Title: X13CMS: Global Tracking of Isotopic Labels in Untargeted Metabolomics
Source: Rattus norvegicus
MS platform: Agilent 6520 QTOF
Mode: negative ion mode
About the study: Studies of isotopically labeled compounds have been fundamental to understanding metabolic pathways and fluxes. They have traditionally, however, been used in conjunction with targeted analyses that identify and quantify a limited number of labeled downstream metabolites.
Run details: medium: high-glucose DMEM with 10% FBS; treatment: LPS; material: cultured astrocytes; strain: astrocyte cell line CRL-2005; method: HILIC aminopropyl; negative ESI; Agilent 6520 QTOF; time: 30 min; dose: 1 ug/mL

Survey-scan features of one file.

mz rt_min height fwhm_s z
434.634 22.40 7.0e3 58 -
506.569 22.40 6.0e3 54 -
488.598 22.40 2.7e3 59 -
156.990 22.42 1.1e4 59 1
377.151 22.42 3.1e3 55 -
714.391 22.42 2.5e3 39 -
566.524 22.43 7.3e3 57 -
170.853 22.45 5.1e3 63 -
564.528 22.45 4.9e3 56 -
512.561 22.45 3.0e3 52 -
302.744 22.48 1.4e4 63 -
508.566 22.51 7.6e3 55 -
140.975 22.51 4.4e3 69 -
378.673 22.53 3.6e3 53 -
134.942 22.54 4.4e3 59 -
716.389 22.54 2.9e3 50 -
328.117 22.56 5.4e3 14 -
644.452 22.56 4.0e3 53 -
132.946 22.57 1.0e4 62 -
374.678 22.57 6.4e3 56 -
376.675 22.57 6.3e3 52 -
298.749 22.59 1.2e4 62 -
582.499 22.61 6.2e3 52 -
586.494 22.62 3.7e3 49 -
214.044 22.64 5.4e3 30 -
244.786 22.64 4.8e3 52 -
656.434 22.64 4.2e3 50 -
330.110 22.64 2.7e3 44 -
227.993 22.64 2.6e3 52 -
510.563 22.65 5.9e3 53 -
584.496 22.65 5.3e3 49 -
658.429 22.65 4.2e3 46 -
291.207 22.65 2.8e3 162 -
336.131 22.67 1.1e4 49 -
654.440 22.67 3.0e3 45 -
292.138 22.68 8.9e3 53 -
660.427 22.68 3.2e3 47 -
450.608 22.70 7.1e3 49 -
452.605 22.70 4.5e3 48 -
356.116 22.70 3.6e3 97 -
540.516 22.70 3.5e3 32 -
166.859 22.71 1.2e4 66 -
240.791 22.71 5.8e3 50 -
526.538 22.71 5.3e3 47 -
205.116 22.71 4.7e3 44 -
522.544 22.71 4.6e3 42 -
242.788 22.73 8.2e3 52 -
130.086 22.73 4.7e3 62 -
600.471 22.73 3.7e3 43 -
372.091 22.73 3.2e3 36 -
446.614 22.73 2.5e3 37 -
524.540 22.75 6.6e3 45 -
390.652 22.75 4.7e3 45 -
172.956 22.75 2.7e3 61 -
334.691 22.76 4.9e3 35 -
580.503 22.76 4.1e3 44 -
87.972 22.76 3.9e3 79 -
674.406 22.76 2.7e3 33 -
297.154 22.76 2.7e3 43 -
328.114 22.78 6.5e3 28 -
332.694 22.78 5.7e3 36 -
448.611 22.78 5.7e3 50 -
320.715 22.79 5.0e3 46 -
466.582 22.79 4.8e3 38 -
96.967 22.79 4.7e3 53 -
464.586 22.79 4.0e3 37 -
142.972 22.81 4.9e3 75 -
598.474 22.81 4.4e3 35 -
256.765 22.81 3.8e3 38 -
330.698 22.81 3.0e3 38 -
542.512 22.81 3.0e3 27 -
596.482 22.81 3.0e3 31 -
184.830 22.82 1.2e4 47 -
186.827 22.84 5.4e3 45 -
392.649 22.84 4.3e3 43 -
72.943 22.84 3.8e3 85 -
260.760 22.84 3.4e3 38 -
528.536 22.84 3.0e3 44 -
314.723 22.86 8.4e3 46 -
258.762 22.86 5.5e3 38 -
89.969 22.86 3.1e3 73 -
208.932 22.87 9.9e3 126 -
372.681 22.87 3.2e3 51 -
214.043 22.87 3.0e3 5 -
602.469 22.87 2.6e3 35 -
182.833 22.89 1.0e4 46 -
160.060 22.89 3.1e3 14 -
316.720 22.90 1.4e4 51 -
318.718 22.90 1.1e4 49 -
783.237 22.90 9.1e3 48 1
468.579 22.90 3.2e3 37 -
128.034 22.93 1.1e4 33 -
223.047 22.93 5.7e3 52 -
336.689 22.93 2.5e3 33 -
211.076 22.96 1.4e4 11 -
368.118 22.96 7.7e3 6 -
245.055 22.96 6.1e3 8 -
87.008 23.01 1.2e4 9 -
258.994 23.06 9.0e3 7 -
274.968 23.06 8.0e3 7 -
313.049 23.07 1.2e4 10 -
220.020 23.07 9.1e3 8 -
103.039 23.09 1.1e4 34 -
266.073 23.12 7.9e3 17 -
129.013 23.14 3.7e3 6 -
211.073 23.14 3.5e3 22 -
285.114 23.15 8.8e3 22 -
134.942 23.17 3.7e3 20 -
247.035 23.18 6.8e3 40 -
238.999 23.18 6.1e3 11 -
315.108 23.18 4.2e3 18 -
336.976 23.18 3.6e3 18 -
118.966 23.20 7.8e3 26 -
223.020 23.20 7.3e3 26 -
291.005 23.20 3.3e3 22 -
215.049 23.20 3.0e3 11 -
132.945 23.21 8.4e3 22 -
320.994 23.21 4.0e3 19 -
233.058 23.21 2.5e3 24 -
145.061 23.23 4.1e3 87 -
99.006 23.23 3.8e3 25 -
160.021 23.23 3.2e3 22 -
306.982 23.25 5.8e3 25 -
155.000 23.25 5.2e3 51 -
404.953 23.25 2.6e3 7 -
224.983 23.28 6.3e3 31 -
158.989 23.29 7.0e3 31 -
255.105 23.29 5.9e3 22 -
60.018 23.29 4.9e3 36 -
104.036 23.31 3.6e3 72 -
322.957 23.32 4.6e3 29 -
374.969 23.32 2.6e3 25 -
404.957 23.32 2.6e3 5 -
155.063 23.34 2.7e3 62 -
231.063 23.36 7.3e3 40 -
209.002 23.36 6.5e3 31 -
249.032 23.36 3.3e3 39 -
276.988 23.36 2.7e3 34 -
390.941 23.37 3.0e3 34 -
240.960 23.37 2.9e3 24 -
292.965 23.39 5.2e3 39 -
339.065 23.39 2.7e3 24 -
143.978 23.39 2.6e3 43 -
104.953 23.45 1.1e4 64 -
222.048 23.46 7.0e3 64 -
131.081 23.46 6.6e3 51 -
194.986 23.46 5.8e3 55 -
308.942 23.46 4.3e3 25 -
309.076 23.46 3.0e3 60 -
268.916 23.46 2.7e3 30 -
326.122 23.46 2.6e3 41 -
210.960 23.51 5.4e3 52 -
376.927 23.51 3.1e3 39 -
239.100 23.53 2.8e3 36 -
144.973 23.56 5.1e3 49 -
416.101 23.56 2.6e3 47 -
137.034 23.57 6.8e3 51 -
310.896 23.59 2.7e3 16 -
325.050 23.61 4.8e3 58 -
294.921 23.65 5.1e3 43 -
100.964 23.65 2.7e3 68 -
262.973 23.67 3.5e3 68 -
341.023 23.67 3.2e3 52 -
238.022 23.68 3.0e3 61 -
378.882 23.68 3.0e3 44 -
120.927 23.70 5.7e3 62 -
118.930 23.71 1.4e4 65 -
346.933 23.71 2.9e3 58 -
252.918 23.71 2.9e3 16 -
142.018 23.71 2.5e3 15 -
278.947 23.73 6.4e3 46 -
231.070 23.75 3.5e3 18 -
270.879 23.76 4.5e3 43 -
338.872 23.76 3.4e3 17 -
362.908 23.79 3.7e3 56 -
254.905 23.81 4.6e3 30 -
310.889 23.81 2.6e3 28 -
254.906 23.82 4.5e3 34 -
298.157 23.82 2.6e3 46 -
238.930 23.82 2.6e3 53 -
409.011 23.86 3.0e3 53 -
393.036 23.87 2.9e3 55 -
338.867 23.89 4.1e3 27 -
301.235 23.93 3.2e3 81 -
354.843 23.93 3.1e3 34 -
500.842 23.98 3.0e3 34 -
129.039 24.00 5.1e3 9 -
84.990 24.00 4.8e3 72 -
189.039 24.01 1.1e4 40 1
212.921 24.01 4.1e3 44 -
296.883 24.03 5.4e3 38 -
248.959 24.06 8.4e3 40 -
231.073 24.06 2.9e3 20 -
484.864 24.06 2.6e3 16 -
130.957 24.07 7.8e3 48 -
252.913 24.07 3.7e3 30 -
280.907 24.09 1.3e4 38 -
348.894 24.09 8.5e3 37 -
448.835 24.09 2.7e3 31 -
313.168 24.11 1.2e4 78 -
